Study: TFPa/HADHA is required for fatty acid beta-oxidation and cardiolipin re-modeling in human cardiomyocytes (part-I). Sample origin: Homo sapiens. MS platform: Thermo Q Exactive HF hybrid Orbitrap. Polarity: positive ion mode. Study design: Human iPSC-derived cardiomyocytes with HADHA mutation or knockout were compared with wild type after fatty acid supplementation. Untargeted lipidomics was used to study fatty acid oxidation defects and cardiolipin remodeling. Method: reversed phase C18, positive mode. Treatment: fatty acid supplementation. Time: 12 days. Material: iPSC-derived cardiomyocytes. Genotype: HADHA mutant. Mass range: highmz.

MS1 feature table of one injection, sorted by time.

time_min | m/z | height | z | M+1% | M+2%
8.84 | 1542.3851 | 4.8e4 | - | - | -
8.85 | 1492.4284 | 3.6e5 | 2 | 104 | -
8.85 | 1504.9290 | 3.3e5 | - | - | -
8.85 | 1573.8851 | 2.2e5 | 1 | 103 | 91
8.85 | 1461.9126 | 1.5e5 | - | - | -
8.85 | 1576.8861 | 1.1e5 | 1 | 71 | -
8.85 | 1514.4197 | 9.8e4 | - | - | -
8.85 | 1526.0835 | 6.8e4 | - | - | -
8.85 | 1561.8709 | 6.4e4 | 1 | 113 | 109
8.85 | 1525.8842 | 5.9e4 | - | - | -
8.85 | 1511.4071 | 5.0e4 | - | - | -
8.85 | 1525.4090 | 4.7e4 | - | - | -
8.85 | 1506.4398 | 3.8e5 | 1 | 29 | -
8.85 | 1450.1464 | 3.5e5 | - | - | -
8.85 | 1480.9334 | 3.3e5 | 2 | 123 | -
8.85 | 1427.9778 | 3.2e5 | - | - | -
8.85 | 1516.4278 | 2.6e5 | 1 | 114 | 38
8.85 | 1502.9129 | 2.5e5 | 2 | 91 | -
8.85 | 1506.9457 | 2.0e5 | - | - | -
8.85 | 1511.9193 | 1.6e5 | 1 | 126 | 79
8.85 | 1499.4072 | 7.7e4 | 1 | 117 | -
8.86 | 1500.9036 | 7.4e4 | - | - | -
8.86 | 1465.9959 | 1.8e5 | - | - | -
8.87 | 1445.0057 | 4.2e5 | - | - | -
8.88 | 1551.0975 | 6.7e5 | 1 | 112 | 62
8.88 | 1471.7425 | 4.8e5 | 1 | 92 | -
8.88 | 1523.0687 | 3.5e5 | 1 | 91 | 65
8.89 | 1509.0449 | 5.0e5 | 1 | 62 | -
8.89 | 1517.0203 | 4.4e5 | 1 | 131 | 67
8.89 | 1431.9714 | 4.4e5 | 1 | 66 | 56
8.89 | 1467.8335 | 4.4e5 | - | - | -
8.89 | 1472.1794 | 3.6e5 | 1 | 95 | -
8.89 | 1451.7723 | 3.6e5 | - | - | -
8.89 | 1449.7048 | 2.9e5 | 2 | 270 | -
8.89 | 1452.2005 | 2.9e5 | - | - | -
8.89 | 1508.0368 | 2.2e5 | - | - | -
8.89 | 1571.0515 | 2.2e5 | - | - | -
8.89 | 1788.2306 | 1.7e5 | - | - | -
8.91 | 1483.4499 | 2.3e5 | - | - | -
8.91 | 1786.2211 | 2.1e5 | - | - | -
8.91 | 1520.0351 | 1.2e5 | - | - | -
8.93 | 1787.2296 | 2.9e5 | - | - | -
8.93 | 1481.4388 | 1.7e5 | - | - | -
8.93 | 1572.0582 | 1.4e5 | - | - | -
8.94 | 1503.9120 | 1.9e5 | - | - | -
8.95 | 1490.9199 | 2.0e5 | 2 | 105 | -
8.95 | 1512.9176 | 1.6e5 | - | - | -
8.95 | 1510.4137 | 9.7e4 | 2 | 270 | -
8.95 | 1504.9305 | 4.7e5 | 2 | 181 | -
8.95 | 1509.9094 | 3.2e5 | 1 | 81 | -
8.95 | 1502.4245 | 2.6e5 | - | - | -
8.95 | 1483.9517 | 1.9e5 | - | - | -
8.95 | 1544.8983 | 1.1e5 | - | - | -
8.95 | 1542.3970 | 8.5e4 | - | - | -
8.95 | 1465.9930 | 8.0e4 | - | - | -
8.95 | 1567.8748 | 7.9e4 | - | - | -
8.95 | 1500.4146 | 7.2e4 | - | - | -
8.97 | 1517.4297 | 3.6e5 | - | - | -
8.97 | 1526.9004 | 6.1e4 | - | - | -
8.97 | 1574.3839 | 8.1e4 | - | - | -
8.97 | 1481.0167 | 8.0e4 | - | - | -
8.97 | 1571.8877 | 7.9e4 | - | - | -
8.97 | 1511.4174 | 6.2e4 | 2 | 235 | -
8.99 | 1516.4272 | 4.7e5 | - | - | -
8.99 | 1450.1416 | 2.4e5 | - | - | -
8.99 | 1496.4514 | 2.1e5 | 1 | 31 | -
8.99 | 1467.2160 | 1.7e5 | - | - | -
8.99 | 1451.1883 | 1.4e5 | - | - | -
8.99 | 1493.4405 | 9.7e4 | - | - | -
8.99 | 1472.0515 | 8.1e4 | - | - | -
8.99 | 1469.2239 | 7.6e4 | - | - | -
8.99 | 1452.0866 | 7.1e4 | - | - | -
8.99 | 1567.4056 | 6.8e4 | 1 | 77 | -
8.99 | 1428.9844 | 5.2e4 | 1 | 96 | -
8.99 | 1501.4265 | 4.4e4 | - | - | -
8.99 | 1506.9460 | 5.0e5 | 2 | 137 | -
8.99 | 1514.9398 | 2.2e5 | - | - | -
8.99 | 1504.4346 | 1.4e5 | - | - | -
8.99 | 1533.9086 | 9.0e4 | 1 | 101 | -
8.99 | 1590.4230 | 8.6e4 | 1 | 131 | -
8.99 | 1534.4078 | 8.1e4 | 2 | 112 | -
8.99 | 1552.8942 | 7.7e4 | 1 | 87 | 106
8.99 | 1494.1857 | 7.2e4 | - | - | -
8.99 | 1641.8700 | 6.5e4 | 1 | 112 | -
8.99 | 1564.8899 | 5.5e4 | 1 | 91 | 93
9.00 | 1518.4423 | 5.9e5 | 2 | 111 | -
9.00 | 1545.4034 | 1.8e5 | 2 | 96 | -
9.00 | 1557.9121 | 1.8e5 | 2 | 120 | -
9.00 | 1513.4192 | 1.6e5 | 2 | 167 | -
9.00 | 1660.8615 | 1.1e5 | - | - | -
9.00 | 1601.4002 | 1.1e5 | 1 | 49 | -
9.00 | 1525.9140 | 1.0e5 | 2 | 116 | -
9.00 | 1613.8888 | 9.9e4 | 1 | 90 | -
9.00 | 1575.3856 | 9.9e4 | 2 | 300 | -
9.00 | 1578.8975 | 9.2e4 | 1 | 79 | -
9.00 | 1563.0982 | 8.4e4 | 1 | 95 | 80
9.00 | 1593.8768 | 8.4e4 | 1 | 107 | 85
9.00 | 1521.0507 | 8.3e4 | - | - | -
9.00 | 1523.4141 | 8.1e4 | - | - | -
9.00 | 1577.3964 | 7.6e4 | - | - | -
9.00 | 1556.9029 | 6.7e4 | - | - | -
9.00 | 1598.8884 | 6.5e4 | - | - | -
9.00 | 1577.1137 | 5.8e4 | 1 | 83 | -
9.00 | 1573.4119 | 5.5e4 | - | - | -
9.00 | 1579.4012 | 5.3e4 | 2 | 137 | -
9.00 | 1645.8628 | 5.0e4 | - | - | -
9.00 | 1524.9056 | 4.8e4 | - | - | -
9.01 | 1573.8837 | 3.7e5 | 1 | 83 | 79
9.01 | 1520.4602 | 3.2e5 | 1 | 46 | -
9.01 | 1515.4342 | 1.5e5 | - | - | -
9.01 | 1616.8742 | 1.3e5 | 1 | 88 | -
9.01 | 1536.9306 | 1.1e5 | 1 | 80 | 53
9.01 | 1586.8862 | 1.1e5 | 2 | 106 | -
9.01 | 1527.9299 | 8.5e4 | 2 | 112 | -
9.01 | 1589.8811 | 7.8e4 | - | - | -
9.01 | 1584.3828 | 7.6e4 | - | - | -
9.01 | 1604.8717 | 5.9e4 | - | - | -
9.01 | 1537.4149 | 5.8e4 | 2 | 155 | -
9.01 | 1622.8769 | 5.0e4 | - | - | -
9.01 | 1653.8385 | 4.4e4 | - | - | -
9.01 | 1438.9827 | 1.4e5 | - | - | -
9.01 | 1583.9101 | 9.0e4 | 1 | 130 | 68
9.01 | 1457.0137 | 7.7e4 | 1 | 54 | -
9.01 | 1550.4158 | 5.2e4 | - | - | -
9.01 | 1620.8775 | 4.9e4 | - | - | -
9.01 | 1551.3978 | 4.8e4 | - | - | -
9.01 | 1663.8658 | 4.3e4 | - | - | -
9.02 | 1525.4181 | 6.1e4 | - | - | -
9.02 | 1571.9210 | 1.1e5 | - | - | -
9.03 | 1437.9794 | 1.4e5 | - | - | -
9.03 | 1543.4491 | 1.1e5 | - | - | -
9.03 | 1459.9627 | 1.1e5 | - | - | -
9.03 | 1527.4281 | 9.0e4 | - | - | -
9.03 | 1616.3695 | 6.2e4 | - | - | -
9.03 | 1662.8715 | 4.8e4 | - | - | -
9.03 | 1586.3860 | 4.7e4 | - | - | -
9.03 | 1578.4030 | 4.2e4 | - | - | -
9.03 | 1605.8719 | 5.5e4 | - | - | -
9.04 | 1606.3767 | 4.3e4 | - | - | -
9.05 | 1599.9009 | 2.2e5 | 1 | 134 | -
9.05 | 1691.7967 | 6.8e4 | 1 | 92 | -
9.05 | 1396.9341 | 6.2e4 | - | - | -
9.05 | 1556.4049 | 6.2e4 | - | - | -
9.05 | 1615.8770 | 9.6e4 | - | - | -
9.05 | 1629.3774 | 6.4e4 | 1 | 110 | 89
9.05 | 1629.8797 | 6.2e4 | 2 | 115 | -
9.05 | 1597.8886 | 5.3e4 | - | - | -
9.05 | 1585.3852 | 5.2e4 | - | - | -
9.05 | 1675.3298 | 4.4e4 | 2 | 114 | -
9.05 | 1541.9417 | 6.5e5 | - | - | -
9.05 | 1657.8554 | 1.2e5 | 1 | 122 | -
9.05 | 1631.8421 | 1.2e5 | 1 | 102 | 101
9.05 | 1589.4001 | 1.1e5 | - | - | -
9.05 | 1373.9493 | 9.7e4 | 1 | 71 | 29
9.05 | 1460.9652 | 9.5e4 | 1 | 53 | -
9.05 | 1571.4210 | 9.1e4 | - | - | -
9.05 | 1390.9737 | 8.2e4 | 1 | 83 | 48
9.05 | 1661.8684 | 8.1e4 | - | - | -
9.05 | 1617.3714 | 7.8e4 | 1 | 82 | -
9.05 | 1439.9854 | 6.9e4 | - | - | -
9.05 | 1600.4002 | 6.7e4 | - | - | -
9.05 | 1719.8141 | 6.3e4 | 1 | 75 | -
9.05 | 1647.3534 | 5.7e4 | 1 | 82 | -
9.05 | 1689.7991 | 5.7e4 | - | - | -
9.05 | 1715.8087 | 5.5e4 | 1 | 127 | -
9.05 | 1776.7720 | 5.2e4 | 1 | 68 | -
9.05 | 1659.3595 | 5.1e4 | 2 | 293 | -
9.05 | 1614.3692 | 5.0e4 | 1 | 45 | -
9.05 | 1622.3533 | 4.6e4 | - | - | -
9.05 | 1773.7738 | 4.4e4 | 1 | 71 | -
9.05 | 1647.8508 | 4.3e4 | 2 | 109 | -
9.05 | 1566.3963 | 4.3e4 | 2 | 96 | -
9.05 | 1532.8939 | 4.2e4 | - | - | -
9.06 | 1674.8249 | 4.6e4 | 1 | 109 | 101
9.06 | 1580.3862 | 4.3e4 | 1 | 77 | 78
9.07 | 1775.7748 | 6.2e4 | - | - | -
9.07 | 1690.8030 | 5.9e4 | - | - | -
9.07 | 1590.8692 | 4.9e4 | - | - | -
9.07 | 1685.8657 | 4.5e4 | - | - | -
9.08 | 1395.9301 | 7.4e4 | - | - | -
9.10 | 1568.9660 | 1.7e5 | - | - | -
9.10 | 1539.9432 | 5.1e4 | - | - | -
9.11 | 1546.9853 | 2.3e5 | 1 | 50 | -
9.11 | 1555.4525 | 4.8e4 | 1 | 70 | -
9.13 | 1545.9805 | 2.8e5 | - | - | -
9.13 | 1443.9244 | 1.5e5 | 1 | 90 | -
9.13 | 1555.9400 | 6.9e4 | - | - | -
9.13 | 1625.9207 | 6.3e4 | 1 | 142 | -
9.13 | 1685.8822 | 5.5e4 | 1 | 91 | -
9.13 | 1418.9975 | 2.3e5 | - | - | -
9.13 | 1567.9629 | 1.5e5 | - | - | -
9.13 | 1465.9118 | 1.3e5 | 1 | 62 | -
9.13 | 1569.9698 | 7.9e4 | - | - | -
9.13 | 1544.4627 | 7.1e4 | 2 | 186 | -
9.14 | 1399.9643 | 6.1e5 | 1 | 84 | 40
9.14 | 1421.9457 | 4.9e5 | 1 | 87 | -
9.14 | 1526.0013 | 3.3e5 | - | - | -
9.14 | 1742.8312 | 4.9e4 | 1 | 86 | 65
9.14 | 1468.4262 | 4.7e4 | 2 | 161 | -
9.15 | 1627.9242 | 7.9e4 | - | - | -
9.15 | 1608.8435 | 6.6e4 | - | - | -
9.15 | 1533.3915 | 6.0e4 | - | - | -
9.15 | 1610.8312 | 4.4e4 | - | - | -
9.16 | 1491.9298 | 5.9e5 | 1 | 92 | -
9.16 | 1416.9911 | 5.8e5 | 1 | 86 | -
9.16 | 1517.4364 | 2.3e5 | - | - | -
9.16 | 1549.8816 | 1.5e5 | 1 | 124 | 86
9.16 | 1470.4421 | 1.4e5 | 1 | 67 | -
9.16 | 1634.8530 | 1.1e5 | 1 | 100 | 69
9.16 | 1609.8335 | 8.5e4 | - | - | -
9.16 | 1618.8783 | 8.0e4 | - | - | -
9.16 | 1447.0184 | 7.5e4 | - | - | -
9.16 | 1469.4363 | 6.7e4 | - | - | -
9.16 | 1551.3862 | 6.5e4 | 2 | 204 | -
9.16 | 1590.8813 | 6.4e4 | - | - | -
9.16 | 1607.8378 | 6.3e4 | - | - | -
9.16 | 1605.3697 | 5.8e4 | - | - | -
9.16 | 1533.4655 | 5.8e4 | - | - | -
9.16 | 1611.8471 | 5.8e4 | 1 | 79 | -
9.16 | 1479.4249 | 5.3e4 | 2 | 146 | -
9.16 | 1602.3971 | 5.3e4 | - | - | -
9.16 | 1521.3908 | 4.9e4 | - | - | -
9.16 | 1490.4258 | 4.8e4 | - | - | -
9.16 | 1628.9075 | 4.5e4 | - | - | -
9.16 | 1501.4186 | 4.4e4 | 1 | 141 | -
9.17 | 1524.9958 | 6.1e5 | - | - | -
9.17 | 1506.4420 | 2.6e5 | - | - | -
9.17 | 1493.4402 | 2.3e5 | 1 | 143 | -
9.17 | 1384.2523 | 1.7e5 | 1 | 84 | 46
9.17 | 1560.9218 | 1.0e5 | 1 | 50 | -
9.17 | 1420.0037 | 8.1e4 | - | - | -
9.17 | 1553.8943 | 7.4e4 | 1 | 101 | 87
9.17 | 1463.9222 | 6.5e4 | 1 | 97 | -
9.17 | 1562.8817 | 6.2e4 | 2 | 108 | -
9.17 | 1485.8970 | 5.6e4 | 1 | 89 | -
9.17 | 1605.8772 | 5.5e4 | 1 | 88 | -
9.17 | 1643.8850 | 5.3e4 | 1 | 66 | -
9.17 | 1693.8119 | 5.1e4 | 1 | 91 | 85
9.17 | 1505.9350 | 3.0e5 | - | - | -
9.17 | 1492.4325 | 1.3e5 | - | - | -
9.17 | 1556.4144 | 6.6e4 | - | - | -
9.17 | 1536.4208 | 5.0e4 | - | - | -
9.17 | 1593.3731 | 4.9e4 | 1 | 76 | -
9.17 | 1566.8912 | 4.9e4 | - | - | -
9.17 | 1590.3988 | 4.7e4 | - | - | -
9.17 | 1561.4091 | 4.5e4 | 2 | 114 | -
9.18 | 1576.9024 | 3.2e5 | 1 | 74 | 49
9.18 | 1482.9497 | 2.4e5 | 2 | 156 | -
9.18 | 1447.0277 | 1.7e5 | - | - | -
9.18 | 1521.4658 | 1.3e5 | - | - | -
9.18 | 1533.8990 | 9.1e4 | 2 | 121 | -
9.18 | 1586.9276 | 7.7e4 | - | - | -
9.18 | 1550.0033 | 6.9e4 | - | - | -
9.18 | 1480.4321 | 6.4e4 | 2 | 178 | -
9.18 | 1573.4062 | 6.0e4 | - | - | -
9.18 | 1512.4192 | 5.7e4 | - | - | -
9.18 | 1526.9076 | 4.9e4 | - | - | -
9.18 | 1525.4217 | 4.5e4 | - | - | -
9.19 | 1591.8775 | 7.1e4 | 1 | 108 | -
9.20 | 1519.4449 | 3.7e5 | - | - | -
9.21 | 1428.9880 | 6.4e5 | - | - | -
9.21 | 1508.4549 | 5.1e5 | - | - | -
9.21 | 1506.9465 | 4.6e5 | 1 | 138 | -
9.21 | 1484.9624 | 1.8e5 | 2 | 90 | -
9.21 | 1528.0167 | 1.3e5 | - | - | -
9.21 | 1549.4213 | 9.8e4 | - | - | -
9.21 | 1523.4189 | 9.0e4 | - | - | -
9.21 | 1547.0603 | 6.9e4 | - | - | -
9.21 | 1513.4224 | 6.7e4 | - | - | -
9.21 | 1578.4064 | 6.2e4 | - | - | -
9.21 | 1546.9087 | 1.1e5 | 2 | 169 | -
9.22 | 1504.4363 | 2.0e5 | - | - | -
9.22 | 1486.9648 | 7.8e4 | - | - | -
9.23 | 1452.2039 | 4.6e5 | 1 | 83 | -
9.23 | 1553.1164 | 3.5e5 | 1 | 118 | 48
9.23 | 1474.1923 | 2.6e5 | 1 | 98 | -
9.23 | 1452.2676 | 1.8e5 | 2 | 191 | -
9.23 | 1429.9922 | 1.7e5 | - | - | -
9.23 | 1505.0209 | 1.6e5 | - | - | -
9.23 | 1545.0520 | 1.5e5 | 1 | 95 | -
9.24 | 1539.0972 | 5.6e5 | 1 | 82 | 46
9.24 | 1521.0466 | 5.2e5 | - | - | -
9.24 | 1469.2368 | 4.4e5 | 1 | 85 | -
9.24 | 1515.4322 | 2.8e5 | - | - | -
9.24 | 1473.7584 | 2.5e5 | 1 | 87 | -
9.24 | 1511.9208 | 2.3e5 | 1 | 80 | 62
9.24 | 1548.4197 | 1.6e5 | - | - | -
9.24 | 1788.2376 | 1.6e5 | 1 | 139 | -
9.24 | 1525.0878 | 1.5e5 | 1 | 60 | -
9.24 | 1482.4568 | 1.4e5 | - | - | -
9.24 | 1523.0638 | 1.4e5 | - | - | -
9.24 | 1511.0616 | 1.2e5 | 1 | 73 | -
9.24 | 1573.0713 | 1.2e5 | - | - | -
9.24 | 1491.4433 | 1.2e5 | - | - | -
9.24 | 1486.4660 | 9.8e4 | - | - | -
9.25 | 1508.9619 | 5.3e5 | - | - | -
9.25 | 1468.8034 | 3.3e5 | - | - | -
9.25 | 1485.9672 | 2.1e5 | - | - | -
9.25 | 1433.9845 | 1.8e5 | 1 | 84 | -
9.27 | 1578.4066 | 7.9e4 | - | - | -
9.28 | 1484.4661 | 8.0e4 | - | - | -
9.28 | 1250.8677 | 5.7e4 | - | - | -
9.28 | 1518.4413 | 4.4e5 | - | - | -
9.28 | 1748.3573 | 2.2e5 | 1 | 131 | 70
9.28 | 1452.2065 | 1.9e5 | - | - | -
9.28 | 1548.9179 | 1.3e5 | - | - | -
9.28 | 1495.4530 | 1.3e5 | - | - | -
9.28 | 1565.1118 | 9.5e4 | 1 | 81 | -
9.28 | 1499.4712 | 8.6e4 | - | - | -
9.28 | 1744.3998 | 8.2e4 | - | - | -
9.28 | 1527.9227 | 6.9e4 | 2 | 193 | -
9.28 | 1592.8871 | 6.6e4 | - | - | -
9.29 | 1577.4005 | 1.1e5 | - | - | -
9.29 | 1549.4278 | 7.8e4 | - | - | -
9.30 | 1509.4671 | 5.1e5 | 2 | 97 | -
9.30 | 1595.8920 | 8.7e4 | - | - | -
9.30 | 1544.4411 | 8.2e4 | - | - | -
9.30 | 1553.9056 | 7.6e4 | - | - | -
9.30 | 1664.4544 | 7.4e4 | 1 | 151 | -
9.30 | 1534.9260 | 6.8e4 | - | - | -
9.30 | 1606.3817 | 6.5e4 | - | - | -
9.30 | 1597.8972 | 6.2e4 | - | - | -
9.30 | 1568.4132 | 6.1e4 | - | - | -
9.30 | 1525.4303 | 5.8e4 | - | - | -
9.30 | 1565.8971 | 5.3e4 | 2 | 100 | -
9.30 | 1579.1282 | 5.2e4 | 1 | 111 | -
9.30 | 1452.2651 | 4.9e4 | - | - | -
9.30 | 1520.4578 | 4.9e5 | 2 | 127 | -
9.30 | 1585.9218 | 1.0e5 | - | - | -
9.30 | 1587.9281 | 7.9e4 | - | - | -
9.30 | 1539.9430 | 7.7e4 | - | - | -
9.30 | 1569.8852 | 7.0e4 | 1 | 83 | -
9.30 | 1581.9122 | 6.7e4 | - | - | -
9.30 | 1461.0021 | 6.4e4 | - | - | -
9.30 | 1529.4449 | 6.3e4 | - | - | -
9.30 | 1579.4118 | 6.1e4 | - | - | -
9.30 | 1535.4185 | 5.6e4 | - | - | -
9.30 | 1413.9731 | 4.9e4 | 1 | 115 | -
9.31 | 1684.3402 | 4.2e4 | 1 | 126 | -
9.32 | 1527.4351 | 4.5e4 | - | - | -
9.33 | 1633.8535 | 1.1e5 | 1 | 94 | 98
9.33 | 1605.9160 | 8.3e4 | - | - | -
9.33 | 1581.4182 | 6.6e4 | - | - | -
9.33 | 1557.4171 | 6.6e4 | 2 | 123 | -
9.33 | 1692.8209 | 5.3e4 | - | - | -
9.33 | 1616.3923 | 5.2e4 | 2 | 166 | -
9.33 | 1521.4637 | 3.2e5 | 1 | 76 | 43
9.33 | 1530.9478 | 2.7e5 | 2 | 144 | -
9.33 | 1577.9029 | 2.5e5 | - | - | -
9.33 | 1537.9370 | 1.3e5 | 1 | 83 | -
9.33 | 1573.9351 | 1.1e5 | - | - | -
9.33 | 1591.4161 | 1.1e5 | 1 | 55 | -
9.33 | 1439.9950 | 1.0e5 | - | - | -
9.33 | 1528.9346 | 9.8e4 | 1 | 79 | -
9.33 | 1588.9042 | 9.4e4 | 2 | 114 | -
9.33 | 1556.9228 | 8.8e4 | 1 | 93 | 69
9.33 | 1586.9212 | 8.8e4 | - | - | -
9.33 | 1530.4456 | 8.0e4 | - | - | -
9.33 | 1602.4147 | 7.5e4 | 1 | 121 | 82
9.33 | 1460.0047 | 7.4e4 | 1 | 74 | -
9.33 | 1542.9511 | 7.3e4 | - | - | -
9.33 | 1496.1948 | 7.1e4 | - | - | -
9.33 | 1536.4223 | 7.0e4 | 1 | 92 | -
9.33 | 1653.8521 | 6.7e4 | 1 | 66 | 75
9.33 | 1606.8784 | 6.3e4 | 1 | 92 | 65
9.33 | 1641.9161 | 6.2e4 | - | - | -
9.33 | 1632.8919 | 6.2e4 | - | - | -
9.33 | 1568.9264 | 6.1e4 | - | - | -
9.33 | 1540.9451 | 5.9e4 | 2 | 139 | -
9.33 | 1593.9112 | 5.4e4 | - | - | -
9.33 | 1571.8880 | 5.1e4 | - | - | -
9.33 | 1599.4033 | 5.0e4 | 1 | 85 | 91
9.33 | 1710.3536 | 4.9e4 | 1 | 99 | 76
9.33 | 1727.8460 | 4.9e4 | - | - | -
9.33 | 1600.9051 | 4.9e4 | - | - | -
9.33 | 1566.9062 | 4.8e4 | 1 | 100 | -
9.33 | 1587.4064 | 4.8e4 | - | - | -
9.33 | 1630.3838 | 4.7e4 | 1 | 100 | -
9.33 | 1685.8722 | 4.7e4 | - | - | -
9.33 | 1615.3970 | 4.6e4 | 2 | 148 | -
9.33 | 1567.4121 | 4.2e4 | 2 | 115 | -
9.34 | 1601.9145 | 2.6e5 | - | - | -
9.34 | 1544.4606 | 2.2e5 | 1 | 58 | -
9.34 | 1659.8717 | 1.6e5 | 1 | 87 | -
9.34 | 1590.9089 | 1.2e5 | - | - | -
9.34 | 1461.9798 | 8.9e4 | - | - | -
9.34 | 1581.9187 | 6.2e4 | 1 | 74 | -
9.34 | 1596.8930 | 6.1e4 | - | - | -
9.34 | 1536.9285 | 6.1e4 | - | - | -
9.34 | 1554.9051 | 5.9e4 | 1 | 85 | -
9.34 | 1594.8895 | 5.8e4 | - | - | -
9.34 | 1598.9004 | 5.4e4 | - | - | -
9.34 | 1592.8888 | 5.3e4 | - | - | -
9.34 | 1717.8298 | 5.2e4 | - | - | -
9.34 | 1648.8717 | 4.8e4 | - | - | -
9.34 | 1776.7880 | 4.6e4 | - | - | -
9.34 | 1633.3974 | 4.6e4 | - | - | -
9.34 | 1635.3533 | 4.6e4 | 2 | 245 | -
9.34 | 1663.3698 | 4.3e4 | - | - | -
9.34 | 1646.8701 | 4.2e4 | 2 | 151 | -
